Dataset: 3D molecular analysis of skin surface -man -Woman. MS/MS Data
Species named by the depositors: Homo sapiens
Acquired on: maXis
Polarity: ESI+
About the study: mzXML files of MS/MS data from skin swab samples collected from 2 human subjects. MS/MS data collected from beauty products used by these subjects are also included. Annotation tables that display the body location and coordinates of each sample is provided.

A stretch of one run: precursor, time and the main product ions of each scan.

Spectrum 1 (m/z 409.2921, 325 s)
348.016:100 377.118:97 388.281:84 101.057:83 397.692:75 386.726:68 318.071:65 237.085:63 393.229:62 407.266:60

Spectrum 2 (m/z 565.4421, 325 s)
563.363:100 447.274:69 563.327:63 351.208:58 263.121:55 133.062:53 240.168:51 287.118:51 413.301:51 562.311:51

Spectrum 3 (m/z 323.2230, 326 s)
321.202:100 285.278:80 179.081:47 159.075:44 323.219:44 234.943:41 111.075:38 146.941:37 293.113:34 295.164:34

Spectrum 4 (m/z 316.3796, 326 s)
314.321:100 303.692:92 279.234:83 306.243:70 220.124:68 269.276:66 93.067:59 134.963:59 150.103:59 151.073:55

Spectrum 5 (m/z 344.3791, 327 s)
308.295:100 309.296:41 326.304:29 278.285:20 327.312:12 225.221:10 291.269:8 242.244:8 276.270:8 123.118:6

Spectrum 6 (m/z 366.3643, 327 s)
277.163:100 249.141:72 292.882:72 339.180:72 194.108:69 333.851:67 217.097:62 283.064:60 322.987:55 293.216:48

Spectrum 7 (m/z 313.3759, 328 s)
248.130:100 278.051:85 193.150:84 248.993:84 311.218:82 268.260:75 99.047:69 227.126:69 219.953:67 311.172:67

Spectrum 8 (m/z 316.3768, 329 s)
106.087:100 185.147:91 289.734:77 257.118:68 314.328:65 235.202:62 196.969:61 144.038:59 148.972:59 282.278:59

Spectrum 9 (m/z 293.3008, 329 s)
160.129:100 179.079:43 291.195:41 147.120:37 273.213:33 121.104:31 235.035:31 277.219:31 133.081:30 275.245:29

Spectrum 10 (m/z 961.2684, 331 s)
210.150:100 959.069:89 317.146:71 226.951:70 808.333:68 585.955:67 740.115:67 314.995:65 905.929:64 943.666:62

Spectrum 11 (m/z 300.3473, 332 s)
282.279:100 283.278:27 252.267:16 264.261:12 282.318:10 203.140:8 259.253:8 163.149:7 284.283:7 265.270:7

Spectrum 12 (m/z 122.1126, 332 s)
107.070:100 91.051:81 106.064:70 104.043:32

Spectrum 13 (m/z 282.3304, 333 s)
264.263:100 252.265:69 266.252:53 127.113:46 163.146:42 226.221:42 185.149:41 277.816:39 198.967:37 104.967:34

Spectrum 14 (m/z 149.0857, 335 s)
105.032:100 131.997:34 102.052:34 123.967:34 129.112:34 132.065:32 111.104:30 130.008:29 147.086:28 131.060:28

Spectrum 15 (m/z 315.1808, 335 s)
149.059:100 105.031:28 150.063:18 106.032:7 106.085:4 151.062:4 296.746:4 270.263:4 135.115:3 148.189:3

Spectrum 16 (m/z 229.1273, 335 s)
105.031:100 151.032:97 227.157:73 152.041:59 186.921:57 186.960:51 216.058:50 185.106:46 117.956:44 145.933:43

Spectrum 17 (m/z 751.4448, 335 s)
437.192:100 337.108:54 585.334:33 226.952:31 419.167:31 439.201:31 546.652:30 661.378:29 303.131:27 316.884:26

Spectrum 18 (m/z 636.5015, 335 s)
337.104:100 338.107:33 544.775:21 326.174:20 297.150:17 254.146:17 269.191:17 315.854:16 322.208:16 507.812:16

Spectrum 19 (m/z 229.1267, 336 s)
159.013:100 197.108:100 209.113:100 141.951:93 106.040:89 200.142:89 211.129:87 211.994:85 172.058:81 214.091:81

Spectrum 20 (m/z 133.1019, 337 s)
104.050:100 120.079:45 131.056:44 98.093:38 116.103:35

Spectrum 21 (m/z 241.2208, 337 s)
199.119:100 123.111:69 206.189:14

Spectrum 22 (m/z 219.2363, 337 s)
217.102:100 208.133:56 135.090:48 125.953:46 161.132:46 105.030:34 130.003:29 217.180:29 121.023:26 131.966:25

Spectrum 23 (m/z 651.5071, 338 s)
337.100:100 463.263:52 593.256:37 632.384:35 556.240:31 361.137:30 615.437:30 639.806:30 347.167:30 219.107:29

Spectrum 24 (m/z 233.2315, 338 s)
217.156:100 231.142:78 209.096:63

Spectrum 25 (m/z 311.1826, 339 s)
142.936:100 309.133:52 163.946:43 109.096:40 211.858:37 291.250:36 235.175:34 308.941:33 171.102:32 260.732:31

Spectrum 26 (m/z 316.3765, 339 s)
181.156:100 141.134:96 293.059:96 282.248:87 285.076:81 132.985:80 144.947:80 263.228:76 116.062:74 226.143:70

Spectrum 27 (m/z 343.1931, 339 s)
156.098:100 299.154:78 327.203:72 285.259:65 301.156:53 97.969:45 240.240:41 300.994:26 156.188:22 337.928:19

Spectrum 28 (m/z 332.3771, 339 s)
296.297:100 251.202:72 193.051:60 314.300:60 193.126:57 286.189:54 149.055:53 309.164:48 150.062:47 315.305:45

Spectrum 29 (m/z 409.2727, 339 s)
407.205:100 343.133:82 389.212:75 228.176:56 134.995:53 141.071:49 180.988:48 204.074:47 159.970:44 320.963:43

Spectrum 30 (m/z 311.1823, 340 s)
142.936:100 296.294:41 311.185:38 281.149:31 291.902:29 201.038:28 121.097:27 135.076:27 223.064:25 226.170:25

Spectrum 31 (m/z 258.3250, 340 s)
180.062:100 240.280:78 189.178:72 173.146:57 219.134:26 223.072:18 256.254:15 206.091:14

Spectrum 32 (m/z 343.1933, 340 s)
205.036:100 301.170:93 341.283:91 267.897:85 278.988:85 291.277:83 235.211:80 324.281:74 245.131:72 295.968:70

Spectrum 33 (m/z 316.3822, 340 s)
225.042:100 224.062:87 207.029:58 297.083:56 281.054:51 149.060:42 135.002:40 223.065:38 298.306:38 281.242:37

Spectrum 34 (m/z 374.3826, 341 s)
255.228:100 256.231:73 336.222:22 354.880:20 195.066:19 253.953:19 197.117:18 235.102:18 374.381:18 372.331:17

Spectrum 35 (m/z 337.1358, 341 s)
133.088:100 299.186:89 335.157:77 335.220:74 322.158:71 219.151:59 299.166:47 334.273:42 335.263:42

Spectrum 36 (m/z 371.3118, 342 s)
255.230:100 352.186:62 360.207:61 226.832:53 181.078:52 369.174:52 330.146:48 227.136:46 281.195:45 356.249:45

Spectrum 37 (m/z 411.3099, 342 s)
378.142:100 258.994:98 371.748:95 325.269:82 132.109:81 334.669:77 319.165:76 215.053:69 323.223:69 373.230:69

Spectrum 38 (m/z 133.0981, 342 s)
113.965:100 104.052:95 98.093:91 103.950:80 92.050:65 113.981:62 105.046:29

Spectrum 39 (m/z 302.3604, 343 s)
284.296:100 285.297:27 254.282:23 226.059:16 263.143:15 240.233:14 287.307:14 95.093:13 286.300:13 266.280:12

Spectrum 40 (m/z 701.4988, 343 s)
583.233:100 133.076:98 197.086:96 226.961:94 573.343:91 610.929:91 699.315:91 348.102:89 673.339:87 428.984:82

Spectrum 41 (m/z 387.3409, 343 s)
385.292:100 371.230:96 330.888:79 217.074:71 283.261:65 239.155:64 344.053:64 358.239:62 299.133:58 281.252:56

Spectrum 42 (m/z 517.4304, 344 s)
258.279:100 263.232:80 338.129:74 293.182:64 499.267:61 379.917:54 432.325:54 141.094:53 261.089:51 515.124:51

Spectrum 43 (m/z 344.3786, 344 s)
255.230:100 279.197:23 95.086:22 252.908:18 282.280:18 314.159:17 191.107:14 248.152:14 256.236:14 283.285:14

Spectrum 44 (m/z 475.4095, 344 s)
359.169:100 473.229:88 385.225:81 262.025:74 318.178:70 376.265:70 458.227:70 473.281:70 411.116:68 252.187:64

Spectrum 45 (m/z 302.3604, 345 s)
284.294:100 254.299:48 282.279:46 154.083:37 226.850:37 264.275:34 211.971:33 243.128:32 143.990:31 199.035:31

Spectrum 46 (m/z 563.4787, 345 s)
561.342:100 373.238:83 123.082:74 313.126:70 560.419:67 227.143:65 133.102:63 191.104:63 535.259:63 131.080:58

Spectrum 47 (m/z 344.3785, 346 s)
255.232:100 196.173:16 132.989:15 256.237:14 342.372:14 311.309:14 326.232:12 280.125:12 212.887:12 268.999:12

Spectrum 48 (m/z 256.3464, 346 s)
223.137:100 203.177:84 240.267:80 223.193:72 158.081:67 252.930:57 168.070:44 254.806:44 82.907:41 196.109:41

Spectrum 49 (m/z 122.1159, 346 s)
108.076:100 107.075:86 106.062:67 107.096:21

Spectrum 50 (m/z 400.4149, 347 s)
281.246:100 282.250:50 382.244:29 125.095:22 319.183:21 366.675:20 231.046:18 330.189:18 101.095:18 355.139:18

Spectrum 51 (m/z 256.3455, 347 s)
198.129:100 202.081:95 211.178:87 151.110:80 240.280:80 203.185:78 254.181:76 111.117:73 98.101:71 153.090:71

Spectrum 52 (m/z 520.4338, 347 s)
184.067:100 338.272:76 490.265:76 475.353:74 387.322:73 503.315:70 474.087:64 498.493:64 143.113:63 169.122:63

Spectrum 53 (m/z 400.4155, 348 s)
281.250:100 282.248:30 121.099:25 109.102:23 308.133:22 235.163:21 235.096:20 281.306:20 378.159:19 99.039:17

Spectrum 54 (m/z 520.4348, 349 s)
104.103:100 125.001:78 504.822:66 299.133:65 278.234:64 517.306:64 109.088:57 153.031:57 98.984:56 123.120:56

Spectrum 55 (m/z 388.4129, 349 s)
269.247:100 270.246:46 386.273:35 246.163:33 181.154:31 368.189:29 371.253:28 291.158:27 319.215:25 378.232:25

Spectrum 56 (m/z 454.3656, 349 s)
255.232:100 371.215:42 401.132:42 375.342:40 109.098:37 372.877:37 144.093:34 379.148:31 350.996:28 375.224:28

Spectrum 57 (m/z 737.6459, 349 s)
736.084:100 421.264:90 618.976:79 367.153:78 464.853:73 648.304:73 717.455:70 387.263:69 688.370:66 263.164:64

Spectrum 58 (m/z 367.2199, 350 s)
105.071:100 345.420:96 209.154:93 325.115:87 264.978:82 348.230:82 215.068:80 310.012:80 283.101:78 351.254:75

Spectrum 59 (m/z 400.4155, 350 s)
281.246:100 282.240:40 394.193:31 398.296:29 135.076:28 331.996:27 398.233:27 95.082:26 397.173:26 182.124:25

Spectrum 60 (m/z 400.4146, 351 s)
281.244:100 282.253:49 215.065:23 97.096:21 332.949:21 293.175:19 133.099:19 265.966:19 107.083:18 111.077:18
